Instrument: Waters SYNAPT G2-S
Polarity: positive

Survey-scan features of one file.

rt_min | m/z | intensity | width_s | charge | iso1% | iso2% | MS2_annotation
2.03 | 688.0497 | 9.8e3 | 38 | - | - | - |
2.31 | 775.2082 | 1.5e4 | 29 | 1 | 32 | 18 |
2.31 | 218.1382 | 1.3e4 | 29 | 1 | 12 | - |
2.37 | 379.1026 | 1.7e4 | 29 | 2 | 32 | - |
2.37 | 370.0975 | 9.5e3 | 29 | 2 | 36 | - |
2.51 | 385.1276 | 1.8e5 | 17 | 1 | 16 | 5 | C14H21N6O5S+
2.51 | 136.0621 | 1.7e5 | 17 | 1 | 6 | - |
2.51 | 407.1094 | 9.5e4 | 17 | - | - | - |
2.51 | 276.1434 | 4.1e4 | 20 | 1 | 13 | 2 |
2.51 | 250.0738 | 3.5e4 | 17 | - | - | - |
2.51 | 134.0274 | 2.1e4 | 17 | - | - | - |
2.51 | 429.0914 | 2.1e4 | 17 | - | - | - |
2.51 | 170.0655 | 1.8e4 | 17 | 2 | 19 | - |
2.51 | 284.0805 | 1.6e4 | 12 | - | - | - |
2.51 | 423.0785 | 1.2e4 | 17 | - | - | - |
2.51 | 236.0772 | 8.9e3 | 17 | - | - | - |
2.65 | 160.0759 | 2.4e4 | 17 | 1 | 13 | - |
2.71 | 313.0509 | 2.3e4 | 25 | 1 | 12 | - |
2.79 | 159.0279 | 2.4e5 | 20 | 1 | 5 | - |
2.79 | 307.0432 | 1.3e5 | 25 | 1 | 11 | 7 |
2.79 | 422.1000 | 2.6e4 | 13 | 2 | 33 | - |
2.79 | 356.0789 | 1.5e4 | 20 | - | - | - |
2.79 | 556.1393 | 1.4e4 | 13 | - | - | - |
2.79 | 290.0583 | 1.2e4 | 20 | - | - | - |
2.79 | 581.1294 | 1.2e4 | 20 | 1 | 23 | - |
2.79 | 722.1175 | 1.2e4 | 13 | - | - | - |
2.79 | 220.9980 | 1.1e4 | 25 | 1 | 10 | - |
2.79 | 262.9855 | 9.7e3 | 20 | - | - | - |
2.85 | 137.0463 | 1.0e6 | 20 | 1 | 5 | - |
2.85 | 291.0692 | 9.3e5 | 20 | 1 | 10 | - |
2.85 | 559.1484 | 6.3e5 | 20 | 1 | 21 | 4 | C20H24N8NaO10+
2.85 | 152.0570 | 1.1e5 | 17 | 1 | 5 | - |
2.85 | 306.0801 | 5.1e4 | 20 | - | - | - |
2.85 | 119.0355 | 2.7e4 | 20 | 1 | 6 | - |
2.85 | 574.1586 | 2.7e4 | 17 | 1 | 27 | - |
2.85 | 110.0352 | 2.3e4 | 20 | 1 | 5 | - |
2.85 | 269.0873 | 2.0e4 | 20 | - | - | - |
2.85 | 654.1824 | 2.0e4 | 20 | - | - | - |
2.85 | 135.0304 | 1.3e4 | 20 | - | - | - |
2.85 | 843.1925 | 1.1e4 | 13 | - | - | - |
2.85 | 590.0776 | 1.1e4 | 17 | - | - | - |
2.85 | 621.1180 | 1.0e4 | 20 | 1 | 30 | - |
2.94 | 588.1074 | 3.5e4 | 12 | - | - | - |
3.00 | 262.1643 | 3.0e4 | 17 | 1 | 14 | - |
3.05 | 348.0694 | 3.0e4 | 16 | 1 | 14 | - |
3.05 | 350.0831 | 9.1e3 | 12 | - | - | - |
3.14 | 293.0736 | 2.3e4 | 17 | 1 | 11 | - |
3.14 | 367.1488 | 1.5e4 | 17 | - | - | - |
3.14 | 217.1043 | 9.7e3 | 24 | - | - | - |
3.14 | 292.2012 | 8.9e3 | 17 | - | - | - |
3.14 | 314.1834 | 8.8e3 | 17 | - | - | - |
3.20 | 120.0812 | 6.4e5 | 17 | 1 | 8 | - |
3.20 | 453.1212 | 3.4e5 | 13 | - | - | - | C16H22N4NaO10+
3.20 | 103.0546 | 7.6e4 | 17 | 1 | 9 | - |
3.20 | 469.0955 | 7.0e4 | 13 | - | - | - |
3.20 | 166.0863 | 2.5e4 | 17 | 1 | 10 | - |
3.20 | 210.0500 | 2.4e4 | 22 | 1 | 11 | - |
3.28 | 588.1078 | 8.9e4 | 17 | 1 | 17 | 5 |
3.28 | 610.0895 | 4.6e4 | 22 | 1 | 19 | - |
3.28 | 417.2440 | 3.8e4 | 29 | 1 | 21 | 3 |
3.28 | 615.1726 | 2.8e4 | 17 | 1 | 25 | - |
3.28 | 632.0714 | 1.0e4 | 26 | 1 | 15 | - |
3.28 | 593.1907 | 1.0e4 | 26 | 1 | 26 | - |
3.28 | 328.6943 | 9.5e3 | 22 | 2 | 41 | - |
3.34 | 250.0931 | 3.0e5 | 14 | 1 | 11 | - |
3.34 | 136.0620 | 1.5e5 | 22 | 1 | 6 | - | C5H6N5+
3.34 | 153.0407 | 4.1e4 | 26 | - | - | - |
3.34 | 118.0865 | 1.4e4 | 17 | - | - | - |
3.48 | 188.0705 | 1.6e5 | 33 | 1 | 11 | 1 |
3.48 | 146.0602 | 8.5e4 | 33 | 1 | 9 | 1 |
3.48 | 144.0808 | 2.5e4 | 33 | 1 | 10 | - |
3.48 | 118.0653 | 2.4e4 | 33 | 1 | 9 | - |
3.48 | 476.2753 | 1.8e4 | 21 | 2 | 44 | - |
3.48 | 249.0604 | 1.5e4 | 29 | 1 | 13 | - |
3.48 | 401.2128 | 1.4e4 | 12 | - | - | - |
3.48 | 170.0600 | 1.2e4 | 33 | 1 | 12 | - |
3.48 | 227.0788 | 1.0e4 | 33 | 1 | 15 | - |
3.48 | 412.2462 | 1.0e4 | 26 | 2 | 46 | - |
3.54 | 464.0792 | 4.0e4 | 16 | 1 | 17 | - | 2-[[9-[(2S,3S,4R,5R)-3,4-dihydroxy-5-(phosphonooxymethyl)oxolan-2-yl]purin-6-yl]amino]butanedioic acid, C14H18N5O11P [M+H]+
3.54 | 486.0614 | 1.1e4 | 16 | - | - | - |
3.62 | 404.1601 | 2.4e5 | 14 | 1 | 18 | - |
3.62 | 382.1780 | 1.0e5 | 14 | 1 | 20 | 6 |
3.62 | 240.1016 | 7.5e4 | 17 | - | - | - |
3.62 | 338.1886 | 5.3e4 | 14 | 1 | 20 | - |
3.62 | 420.1336 | 3.8e4 | 14 | 1 | 20 | - |
3.62 | 310.1277 | 2.2e4 | 17 | - | - | - |
3.62 | 130.0500 | 1.4e4 | 26 | - | - | - |
3.62 | 317.0916 | 1.2e4 | 14 | - | - | - |
3.62 | 185.0979 | 1.1e4 | 17 | - | - | - |
3.62 | 186.1054 | 1.0e4 | 14 | - | - | - |
3.69 | 459.1460 | 3.5e4 | 14 | - | - | - |
3.69 | 294.5976 | 2.6e4 | 14 | - | - | - |
3.91 | 180.0881 | 1.5e4 | 16 | - | - | - |
3.91 | 173.1286 | 9.7e3 | 16 | - | - | - |
3.97 | 250.0932 | 6.2e5 | 17 | - | - | - | C10H12N5O3+
3.97 | 136.0621 | 2.9e5 | 17 | 1 | 6 | - |
4.11 | 242.0994 | 8.2e4 | 17 | - | - | - |
4.11 | 220.1176 | 3.1e4 | 12 | - | - | - |
4.11 | 550.1248 | 1.8e4 | 17 | - | - | - |
4.11 | 202.1072 | 1.4e4 | 12 | - | - | - |
4.11 | 264.0813 | 1.1e4 | 12 | - | - | - |
4.17 | 404.1603 | 3.1e5 | 14 | 1 | 18 | 6 |
4.17 | 382.1783 | 1.5e5 | 14 | 1 | 19 | - |
4.17 | 338.1888 | 7.8e4 | 14 | 1 | 20 | - |
4.17 | 334.1847 | 5.7e4 | 17 | - | - | - |
4.17 | 420.1337 | 4.0e4 | 14 | 1 | 19 | - |
4.17 | 232.1539 | 1.6e4 | 21 | - | - | - |
4.17 | 185.0981 | 1.6e4 | 34 | - | - | - |
4.17 | 317.0923 | 1.5e4 | 14 | - | - | - |
4.17 | 186.1057 | 1.4e4 | 14 | - | - | - |
4.26 | 439.0994 | 2.4e4 | 59 | - | - | - |
4.26 | 217.1045 | 2.3e4 | 17 | - | - | - |
4.26 | 348.0692 | 2.2e4 | 63 | 1 | 14 | - |
4.32 | 368.0932 | 5.6e4 | 14 | - | - | - |
4.32 | 252.0724 | 5.5e4 | 17 | - | - | - | C9H10N5O4+
4.32 | 390.0751 | 2.9e4 | 14 | - | - | - |
4.32 | 239.0515 | 2.1e4 | 14 | - | - | - |
4.40 | 188.0706 | 8.9e5 | 16 | 1 | 10 | - |
4.40 | 146.0603 | 4.7e5 | 16 | 1 | 8 | - |
4.40 | 144.0809 | 1.4e5 | 16 | - | - | - |
4.40 | 118.0654 | 1.3e5 | 16 | - | - | - |
4.40 | 170.0599 | 6.1e4 | 16 | - | - | - |
4.40 | 786.1602 | 4.6e4 | 47 | 1 | 32 | 9 |
4.40 | 227.0786 | 4.0e4 | 16 | - | - | - |
4.40 | 249.0605 | 3.6e4 | 12 | 1 | 12 | - |
4.40 | 808.1419 | 3.2e4 | 47 | 1 | 34 | 10 |
4.40 | 130.0653 | 1.1e4 | 12 | - | - | - |
4.40 | 243.0437 | 9.5e3 | 16 | - | - | - |
4.40 | 824.1084 | 9.2e3 | 24 | 1 | 26 | - |
4.40 | 207.1124 | 9.0e3 | 16 | - | - | - |
4.52 | 664.1685 | 8.3e5 | 12 | 1 | 23 | - |
4.52 | 686.1500 | 2.6e5 | 12 | 1 | 22 | - |
4.52 | 702.1163 | 4.5e4 | 12 | - | - | - |
4.52 | 708.1313 | 3.5e4 | 16 | - | - | - |
4.52 | 351.5614 | 3.1e4 | 16 | - | - | - |
4.52 | 717.0795 | 3.0e4 | 16 | - | - | - |
4.52 | 667.1699 | 1.9e4 | 30 | - | - | - |
4.52 | 130.0500 | 1.8e4 | 16 | - | - | - |
4.60 | 417.2441 | 2.6e5 | 21 | - | - | - | C17H33N6O6+
4.60 | 457.1368 | 1.3e5 | 12 | - | - | - |
4.67 | 593.3076 | 2.1e4 | 12 | - | - | - |
4.67 | 528.8211 | 1.4e4 | 17 | - | - | - |
4.67 | 615.3462 | 1.4e4 | 17 | 2 | 69 | - |
4.89 | 530.2806 | 1.5e4 | 21 | - | - | - |
4.95 | 304.1747 | 1.1e5 | 35 | - | - | - |
5.01 | 675.7724 | 5.0e4 | 16 | 2 | 73 | - |
5.01 | 664.7819 | 4.3e4 | 16 | 2 | 81 | - |
5.01 | 615.3459 | 2.8e4 | 21 | - | - | - |
5.01 | 687.7700 | 2.1e4 | 12 | - | - | - |
5.01 | 207.1123 | 2.0e4 | 16 | - | - | - |
5.10 | 261.1443 | 2.7e4 | 12 | - | - | - |
5.10 | 132.1021 | 2.6e4 | 12 | - | - | - |
5.10 | 283.1253 | 1.7e4 | 12 | - | - | - |
5.10 | 244.1173 | 1.5e4 | 12 | - | - | - |
5.24 | 136.0620 | 1.1e5 | 22 | - | - | - |
5.30 | 305.1567 | 4.6e4 | 17 | - | - | - |
5.39 | 622.3206 | 2.1e4 | 16 | - | - | - |
5.39 | 622.0704 | 1.4e4 | 16 | 2 | 84 | - |
5.45 | 279.6848 | 1.7e4 | 26 | 2 | 40 | - |
5.45 | 654.3358 | 1.1e4 | 21 | - | - | - |
5.59 | 295.0926 | 1.6e4 | 16 | - | - | - |
5.59 | 551.2987 | 1.4e4 | 25 | - | - | - |
5.59 | 465.2763 | 9.3e3 | 12 | - | - | - |
5.65 | 246.1696 | 1.8e4 | 35 | - | - | - |
5.74 | 305.1565 | 6.7e4 | 17 | - | - | - |
5.80 | 493.7641 | 1.0e4 | 12 | 2 | 61 | - |
5.80 | 494.0152 | 9.3e3 | 38 | - | - | - |
5.88 | 622.3205 | 1.8e4 | 25 | - | - | - |
5.94 | 432.0853 | 5.9e4 | 12 | - | - | - |
5.94 | 786.1603 | 2.8e4 | 26 | 1 | 32 | - |
5.94 | 348.0694 | 2.0e4 | 26 | 1 | 13 | - |
5.94 | 439.0998 | 1.8e4 | 35 | 1 | 23 | - | C17H20N4O8P+
5.94 | 808.1422 | 1.5e4 | 26 | 1 | 31 | - |
5.94 | 136.0622 | 1.1e4 | 30 | - | - | - |
6.00 | 678.2883 | 9.9e3 | 16 | - | - | - |
6.09 | 435.2047 | 2.4e4 | 17 | 1 | 25 | - |
6.09 | 684.6733 | 1.2e4 | 17 | 3 | 113 | - |
6.23 | 457.1100 | 2.5e4 | 17 | - | - | - |
6.23 | 479.0917 | 1.2e4 | 14 | - | - | - |
6.29 | 285.0975 | 1.9e4 | 51 | 1 | 19 | - |
6.44 | 789.3792 | 1.4e4 | 17 | - | - | - |
6.44 | 767.3974 | 1.3e4 | 17 | - | - | - |
6.58 | 627.3470 | 1.1e4 | 14 | - | - | - |
6.64 | 684.6718 | 9.4e3 | 14 | 3 | 99 | - |
6.93 | 777.8780 | 2.9e4 | 35 | 2 | 60 | - |
6.93 | 630.7218 | 1.1e4 | 17 | - | - | - |
7.00 | 371.2259 | 9.6e4 | 21 | - | - | - |
7.00 | 393.2077 | 8.9e4 | 21 | - | - | - |
7.00 | 388.2523 | 3.2e4 | 21 | - | - | - |
7.00 | 777.6282 | 1.8e4 | 35 | 2 | 137 | - |
7.22 | 234.1484 | 2.4e4 | 17 | - | - | - | C14H20NO2+
7.29 | 605.3066 | 5.3e4 | 14 | 1 | 26 | - |
7.29 | 627.2891 | 1.6e4 | 14 | 1 | 33 | - |
7.37 | 758.9673 | 6.9e4 | 25 | - | - | - |
7.37 | 758.7667 | 6.3e4 | 25 | 1 | 8 | - |
7.37 | 759.1674 | 4.9e4 | 30 | - | - | - |
7.37 | 759.3672 | 3.2e4 | 30 | - | - | - |
7.37 | 758.5662 | 2.9e4 | 25 | 1 | 47 | - |
7.58 | 679.0619 | 1.9e5 | 26 | - | - | - |
7.58 | 709.9295 | 1.9e5 | 26 | - | - | - |
7.58 | 679.2050 | 1.8e5 | 26 | - | - | - |
7.58 | 710.0726 | 1.7e5 | 26 | - | - | - |
7.58 | 678.9186 | 1.5e5 | 26 | - | - | - |
7.58 | 709.7861 | 1.4e5 | 26 | - | - | - |
7.58 | 710.2159 | 1.3e5 | 26 | - | - | - |
7.58 | 792.0710 | 9.6e4 | 26 | - | - | - |
7.58 | 792.2381 | 9.0e4 | 26 | - | - | - |
7.58 | 710.3590 | 8.4e4 | 26 | - | - | - |
7.58 | 679.4917 | 8.2e4 | 26 | - | - | - |
7.58 | 828.0827 | 8.1e4 | 26 | - | - | - |
7.58 | 594.3049 | 7.7e4 | 26 | - | - | - |
7.58 | 792.4054 | 6.7e4 | 26 | - | - | - |
7.58 | 578.4234 | 6.6e4 | 23 | - | - | - |
7.58 | 678.7755 | 6.5e4 | 26 | - | - | - |
7.58 | 594.4303 | 6.5e4 | 26 | - | - | - |
7.58 | 827.9158 | 6.2e4 | 26 | 3 | 127 | - |
7.58 | 828.4179 | 6.0e4 | 26 | - | - | - |
7.58 | 594.1798 | 5.8e4 | 26 | 2 | 56 | - |
7.58 | 709.6422 | 5.1e4 | 30 | 1 | 42 | - |
7.58 | 621.3133 | 5.1e4 | 26 | - | - | - |
7.58 | 594.5563 | 4.8e4 | 23 | - | - | - |
7.58 | 621.4399 | 4.6e4 | 26 | - | - | - |
7.58 | 710.5018 | 4.3e4 | 26 | - | - | - |
7.58 | 621.5650 | 3.7e4 | 26 | - | - | - |
7.58 | 792.5723 | 3.7e4 | 23 | - | - | - |
7.58 | 621.1897 | 3.4e4 | 26 | - | - | - |
7.58 | 594.0550 | 2.8e4 | 23 | - | - | - |
7.58 | 478.2328 | 2.7e4 | 18 | - | - | - |
7.58 | 578.6734 | 2.5e4 | 23 | - | - | - |
7.58 | 578.0475 | 2.4e4 | 23 | - | - | - |
7.58 | 827.7488 | 2.3e4 | 30 | - | - | - |
7.58 | 695.2100 | 2.2e4 | 35 | - | - | - |
7.58 | 671.2016 | 2.2e4 | 23 | - | - | - |
7.58 | 619.1908 | 2.1e4 | 21 | - | - | - |
7.58 | 828.7507 | 2.1e4 | 18 | - | - | - |
7.58 | 792.7387 | 2.0e4 | 23 | - | - | - |
7.58 | 637.3080 | 2.0e4 | 18 | - | - | - |
7.58 | 695.3538 | 1.9e4 | 30 | - | - | - |
7.58 | 661.4832 | 1.8e4 | 23 | - | - | - |
7.58 | 619.0631 | 1.6e4 | 30 | - | - | - |
7.58 | 782.5687 | 1.6e4 | 26 | - | - | - |
7.58 | 621.0639 | 1.5e4 | 26 | - | - | - |
7.58 | 642.4759 | 1.5e4 | 23 | - | - | - |
7.58 | 619.3144 | 1.4e4 | 39 | - | - | - |
7.58 | 666.3308 | 1.4e4 | 39 | 1 | 36 | - |
7.58 | 621.8152 | 1.4e4 | 26 | - | - | - |
7.58 | 618.9386 | 1.2e4 | 18 | - | - | - |
7.58 | 695.4965 | 1.1e4 | 35 | - | - | - |
7.58 | 780.3823 | 9.6e3 | 18 | - | - | - |
7.58 | 661.5398 | 9.0e3 | 23 | - | - | - |
7.64 | 587.3046 | 1.3e4 | 30 | - | - | - |
7.78 | 660.7682 | 1.8e5 | 26 | - | - | - |
7.78 | 660.9115 | 1.5e5 | 23 | - | - | - |
7.78 | 660.6251 | 1.4e5 | 26 | 1 | 5 | - |
7.78 | 679.3486 | 1.3e5 | 26 | - | - | - |
7.78 | 661.0542 | 1.1e5 | 26 | - | - | - |
7.78 | 770.7282 | 9.2e4 | 23 | - | - | - |
7.78 | 770.5609 | 7.3e4 | 26 | 3 | 113 | - |
7.78 | 578.2979 | 7.2e4 | 26 | - | - | - |
7.78 | 791.9041 | 7.1e4 | 26 | - | - | - |
7.78 | 661.1977 | 6.7e4 | 26 | - | - | - |
7.78 | 771.0621 | 6.0e4 | 26 | - | - | - |
7.78 | 660.4808 | 5.7e4 | 23 | - | - | - |
7.78 | 578.1726 | 5.6e4 | 23 | - | - | - |
7.78 | 661.3403 | 4.5e4 | 34 | - | - | - |
7.78 | 578.5489 | 4.5e4 | 23 | - | - | - |
7.78 | 679.6348 | 4.1e4 | 26 | - | - | - |
7.78 | 791.7361 | 3.1e4 | 26 | - | - | - |
7.78 | 770.3926 | 3.0e4 | 26 | 1 | 64 | - |
7.78 | 546.6200 | 2.1e4 | 26 | 3 | 63 | - |
7.78 | 546.7876 | 2.0e4 | 26 | - | - | - |
7.78 | 565.5998 | 2.0e4 | 21 | 3 | 117 | - |
7.78 | 642.3321 | 1.6e4 | 23 | - | - | - |
7.78 | 578.7993 | 1.5e4 | 26 | - | - | - |
7.78 | 658.8343 | 1.4e4 | 26 | - | - | - |
7.78 | 671.3448 | 1.3e4 | 30 | - | - | - |
7.78 | 782.4005 | 1.3e4 | 21 | - | - | - |
7.78 | 679.5537 | 1.2e4 | 17 | - | - | - |
7.78 | 642.1892 | 1.2e4 | 23 | - | - | - |
7.78 | 551.2856 | 1.1e4 | 26 | - | - | - |
7.78 | 592.8041 | 1.1e4 | 25 | - | - | - |
7.78 | 677.3426 | 1.1e4 | 21 | 1 | 23 | - |
7.87 | 218.0760 | 1.1e4 | 12 | - | - | - |
7.93 | 646.6221 | 9.1e3 | 16 | - | - | - |
7.99 | 677.6337 | 1.2e4 | 21 | - | - | - |
8.07 | 777.8778 | 5.4e4 | 17 | - | - | - |
8.07 | 687.6835 | 1.7e4 | 17 | - | - | - |
8.07 | 688.3491 | 1.3e4 | 17 | - | - | - |
8.14 | 758.9655 | 1.4e5 | 21 | - | - | - |
8.14 | 759.1652 | 1.2e5 | 21 | - | - | - |
8.14 | 758.7665 | 1.2e5 | 21 | - | - | - |
8.14 | 759.3658 | 8.0e4 | 21 | - | - | - |
8.14 | 759.5666 | 4.3e4 | 17 | - | - | - |
8.14 | 793.1780 | 1.1e4 | 30 | - | - | - |
8.22 | 793.3758 | 1.6e4 | 22 | - | - | - |
8.43 | 727.3554 | 1.0e4 | 21 | - | - | - |
8.57 | 747.3710 | 9.5e3 | 26 | 1 | 51 | - |
8.72 | 785.3938 | 1.5e4 | 30 | - | - | - |
8.72 | 779.3856 | 1.2e4 | 17 | 1 | 42 | - |
8.72 | 757.4030 | 1.1e4 | 30 | - | - | - |
8.72 | 848.3970 | 1.1e4 | 17 | 1 | 38 | - |
8.98 | 273.1665 | 1.1e4 | 21 | - | - | - |
9.36 | 752.3659 | 9.0e3 | 39 | - | - | - |
9.56 | 779.3817 | 2.6e4 | 18 | - | - | - |
9.56 | 580.2947 | 1.5e4 | 25 | - | - | - |
9.63 | 793.3826 | 1.4e4 | 61 | - | - | - |
9.71 | 808.7426 | 9.4e4 | 22 | - | - | - |
9.71 | 808.8440 | 8.2e4 | 27 | - | - | - |
9.71 | 808.8930 | 7.8e4 | 22 | - | - | - |
9.71 | 808.6430 | 6.6e4 | 18 | - | - | - |
9.71 | 808.9940 | 6.0e4 | 27 | - | - | - |
9.71 | 809.0436 | 4.5e4 | 27 | - | - | - |
9.71 | 770.3754 | 4.4e4 | 31 | - | - | - |
9.71 | 799.3832 | 4.1e4 | 18 | 1 | 28 | - |
9.71 | 799.7637 | 2.6e4 | 22 | - | - | - |
9.71 | 770.1865 | 2.5e4 | 31 | - | - | - |
9.71 | 767.0031 | 2.4e4 | 31 | - | - | - |
9.71 | 735.3579 | 2.1e4 | 31 | - | - | - |
9.71 | 845.4113 | 1.5e4 | 40 | 1 | 53 | 62 |
9.71 | 840.4053 | 1.4e4 | 49 | - | - | - |
9.71 | 729.3458 | 1.3e4 | 22 | - | - | - |
9.71 | 799.9009 | 1.1e4 | 27 | - | - | - |
9.78 | 799.4272 | 4.5e4 | 26 | - | - | - |
9.78 | 763.3667 | 4.4e4 | 18 | - | - | - |
9.78 | 835.2500 | 2.4e4 | 17 | - | - | - |
9.78 | 835.1466 | 2.4e4 | 22 | - | - | - |
9.78 | 756.1255 | 2.4e4 | 18 | - | - | - |
9.78 | 835.1992 | 2.3e4 | 27 | - | - | - |
9.78 | 766.8778 | 2.2e4 | 18 | - | - | - |
9.78 | 766.7499 | 2.1e4 | 27 | - | - | - |
9.78 | 832.4011 | 1.7e4 | 18 | 2 | 83 | - |
9.78 | 845.3034 | 1.2e4 | 18 | - | - | - |
9.78 | 832.1490 | 1.2e4 | 36 | - | - | - |
9.78 | 730.3493 | 1.2e4 | 23 | - | - | - |
9.78 | 799.8601 | 1.2e4 | 22 | - | - | - |
9.78 | 803.6299 | 1.1e4 | 27 | - | - | - |
9.78 | 841.9472 | 1.1e4 | 26 | - | - | - |
9.78 | 835.0387 | 1.1e4 | 26 | - | - | - |
9.78 | 807.6305 | 1.0e4 | 36 | - | - | - |
9.78 | 769.3734 | 9.3e3 | 44 | - | - | - |
9.78 | 802.0447 | 9.0e3 | 26 | - | - | - |
9.86 | 756.3820 | 1.5e4 | 35 | - | - | - |
9.86 | 801.9556 | 1.2e4 | 22 | - | - | - |
9.86 | 836.4014 | 1.1e4 | 18 | - | - | - |
9.86 | 803.7506 | 1.1e4 | 31 | - | - | - |
9.86 | 809.3985 | 9.8e3 | 34 | - | - | - |
9.86 | 844.4039 | 9.7e3 | 27 | - | - | - |
9.93 | 763.5474 | 1.6e4 | 26 | - | - | - |
9.93 | 763.4690 | 1.5e4 | 22 | - | - | - |
9.93 | 767.3808 | 9.5e3 | 40 | - | - | - |
9.99 | 746.3794 | 1.8e5 | 13 | - | - | - |
9.99 | 814.1405 | 1.4e5 | 13 | - | - | - |
9.99 | 746.2123 | 1.2e5 | 13 | - | - | - |
9.99 | 769.1450 | 7.9e4 | 22 | - | - | - |
9.99 | 705.0503 | 7.9e4 | 26 | 3 | 75 | - |
9.99 | 705.3007 | 7.2e4 | 13 | - | - | - |
9.99 | 769.3274 | 7.0e4 | 26 | - | - | - |
9.99 | 846.0593 | 5.6e4 | 13 | - | - | - |
9.99 | 769.4182 | 5.5e4 | 22 | - | - | - |
9.99 | 846.1582 | 5.0e4 | 13 | - | - | - |
9.99 | 768.9635 | 4.4e4 | 13 | - | - | - |
9.99 | 769.5103 | 4.1e4 | 13 | - | - | - |
9.99 | 764.9434 | 3.1e4 | 26 | - | - | - |
9.99 | 845.7588 | 3.0e4 | 13 | - | - | - |
9.99 | 765.0856 | 2.4e4 | 22 | - | - | - |
9.99 | 846.4535 | 1.8e4 | 26 | - | - | - |
9.99 | 708.9427 | 1.6e4 | 22 | - | - | - |
9.99 | 764.3680 | 1.4e4 | 36 | - | - | - |
9.99 | 826.6813 | 1.1e4 | 17 | - | - | - |
9.99 | 846.5587 | 1.1e4 | 26 | - | - | - |
10.08 | 848.5552 | 3.0e4 | 14 | - | - | - |
10.08 | 848.4011 | 2.0e4 | 35 | - | - | - |
10.14 | 835.4075 | 4.1e4 | 22 | - | - | - |
10.14 | 835.5173 | 3.7e4 | 18 | - | - | - |
10.14 | 835.3028 | 3.7e4 | 22 | - | - | - |
10.29 | 842.2436 | 2.1e4 | 22 | - | - | - |
10.29 | 826.9666 | 1.1e4 | 27 | - | - | - |
10.29 | 826.7909 | 9.9e3 | 39 | - | - | - |
10.29 | 792.5913 | 9.1e3 | 18 | - | - | - |
10.38 | 596.2961 | 5.5e4 | 16 | - | - | - |
10.38 | 618.2784 | 3.4e4 | 13 | - | - | - |
10.38 | 814.4730 | 1.8e4 | 21 | - | - | - |
10.38 | 814.2715 | 1.3e4 | 25 | - | - | - |
10.50 | 480.2753 | 6.3e5 | 13 | 1 | 25 | - |
10.50 | 462.2648 | 4.4e5 | 13 | 1 | 25 | - |
10.50 | 538.2774 | 2.7e5 | 13 | - | - | - |
10.59 | 496.2700 | 2.4e5 | 14 | - | - | - | C26H42NO6S+
10.59 | 478.2596 | 1.3e5 | 18 | 1 | 26 | - |
10.59 | 536.2620 | 1.2e5 | 21 | - | - | - |
10.59 | 460.2489 | 6.3e4 | 18 | 1 | 26 | - |
10.65 | 822.4275 | 1.5e4 | 34 | 2 | 50 | - |
10.80 | 464.2798 | 6.8e4 | 27 | - | - | - |
10.88 | 462.2651 | 5.2e6 | 13 | 1 | 30 | - |
10.88 | 480.2753 | 8.6e5 | 13 | 1 | 25 | - |
10.88 | 337.2510 | 7.0e5 | 13 | - | - | - |
10.88 | 538.2778 | 5.8e5 | 13 | 1 | 26 | - |
10.88 | 520.2673 | 1.5e5 | 13 | - | - | - |
10.88 | 126.0219 | 3.3e4 | 21 | - | - | - |
10.95 | 560.2595 | 1.1e5 | 18 | - | - | - |
10.95 | 673.2257 | 2.1e4 | 30 | 1 | 28 | - | C25H41N2O19+
